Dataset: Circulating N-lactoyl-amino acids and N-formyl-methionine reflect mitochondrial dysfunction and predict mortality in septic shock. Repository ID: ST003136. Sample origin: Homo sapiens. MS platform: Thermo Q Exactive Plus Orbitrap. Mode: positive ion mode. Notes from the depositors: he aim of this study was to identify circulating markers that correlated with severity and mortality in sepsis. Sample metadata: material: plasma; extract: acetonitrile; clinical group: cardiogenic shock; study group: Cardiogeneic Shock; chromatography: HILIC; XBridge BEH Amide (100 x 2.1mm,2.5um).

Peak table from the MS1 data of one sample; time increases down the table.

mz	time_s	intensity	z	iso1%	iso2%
343.064	316	1.0e6	1	11	-
132.077	316	6.7e5	-	-	-
245.083	316	6.3e5	-	-	-
366.116	316	5.7e5	-	-	-
372.136	316	3.7e5	-	-	-
190.107	316	2.8e5	-	-	-
191.103	316	2.8e5	-	-	-
189.123	316	1.6e5	-	-	-
110.060	316	1.4e5	-	-	-
202.082	316	1.3e5	-	-	-
224.095	316	9.8e4	-	-	-
198.124	316	9.6e4	-	-	-
82.065	316	9.4e4	-	-	-
202.101	316	8.8e4	-	-	-
265.105	316	8.7e4	-	-	-
208.118	316	8.2e4	-	-	-
136.062	316	7.0e4	-	-	-
374.057	316	6.3e4	-	-	-
244.093	316	6.1e4	-	-	-
261.077	316	5.6e4	-	-	-
157.080	316	4.8e4	-	-	-
170.081	316	4.0e4	-	-	-
302.121	317	1.2e6	-	-	-
308.141	317	8.3e5	-	-	-
334.140	317	8.2e5	-	-	-
200.014	317	7.5e5	-	-	-
350.154	317	7.4e5	-	-	-
191.018	317	6.8e5	-	-	-
205.118	317	6.7e5	-	-	-
229.088	317	6.6e5	-	-	-
413.141	317	5.4e5	-	-	-
147.076	317	4.2e5	-	-	-
164.092	317	4.0e5	-	-	-
147.113	317	3.5e5	-	-	-
245.150	317	2.8e5	-	-	-
110.071	317	2.2e5	-	-	-
81.045	317	2.2e5	-	-	-
258.109	317	1.8e5	-	-	-
74.024	317	1.8e5	-	-	-
271.092	317	1.6e5	-	-	-
208.100	317	1.6e5	-	-	-
194.102	317	1.4e5	-	-	-
188.092	317	1.2e5	-	-	-
249.085	317	1.1e5	-	-	-
182.092	317	9.9e4	-	-	-
101.071	317	8.9e4	-	-	-
408.180	317	8.0e4	-	-	-
112.051	317	7.5e4	-	-	-
192.102	317	7.2e4	-	-	-
139.050	317	7.0e4	-	-	-
97.040	317	6.8e4	-	-	-
232.044	317	6.2e4	-	-	-
124.039	317	5.4e4	-	-	-
145.061	317	5.4e4	-	-	-
213.160	317	4.6e4	-	-	-
155.070	317	4.5e4	-	-	-
111.092	317	4.5e4	-	-	-
158.118	317	3.9e4	-	-	-
114.092	318	1.0e6	1	6	-
337.064	318	4.5e5	-	-	-
215.139	318	3.9e5	1	14	-
210.062	318	3.3e5	-	-	-
120.081	318	2.1e5	-	-	-
202.011	318	2.0e5	-	-	-
337.143	318	1.9e5	-	-	-
170.033	318	1.7e5	-	-	-
213.123	318	1.2e5	-	-	-
262.128	318	9.3e4	-	-	-
202.144	318	9.3e4	-	-	-
227.139	318	8.3e4	-	-	-
187.144	318	7.7e4	-	-	-
243.134	318	7.0e4	-	-	-
120.011	318	6.2e4	-	-	-
172.097	318	6.2e4	-	-	-
233.063	319	8.5e5	-	-	-
88.076	319	5.0e5	-	-	-
267.109	319	3.6e5	-	-	-
170.092	319	2.2e5	-	-	-
346.222	319	1.4e5	-	-	-
176.092	319	7.6e4	-	-	-
226.155	319	4.5e4	-	-	-
100.039	319	3.9e4	-	-	-
117.066	320	8.7e5	1	6	-
213.000	320	6.7e5	-	-	-
93.065	320	4.3e5	-	-	-
119.073	320	4.2e5	-	-	-
278.093	320	3.6e5	-	-	-
75.055	320	2.3e5	-	-	-
125.071	320	2.0e5	-	-	-
344.207	320	1.4e5	-	-	-
230.186	320	1.4e5	-	-	-
76.076	320	1.2e5	-	-	-
104.992	320	8.3e4	-	-	-
318.095	320	7.4e4	-	-	-
173.129	320	6.6e4	-	-	-
230.140	320	6.1e4	-	-	-
87.046	320	6.1e4	-	-	-
97.076	320	5.5e4	-	-	-
126.066	320	3.9e4	-	-	-
245.107	322	1.1e6	-	-	-
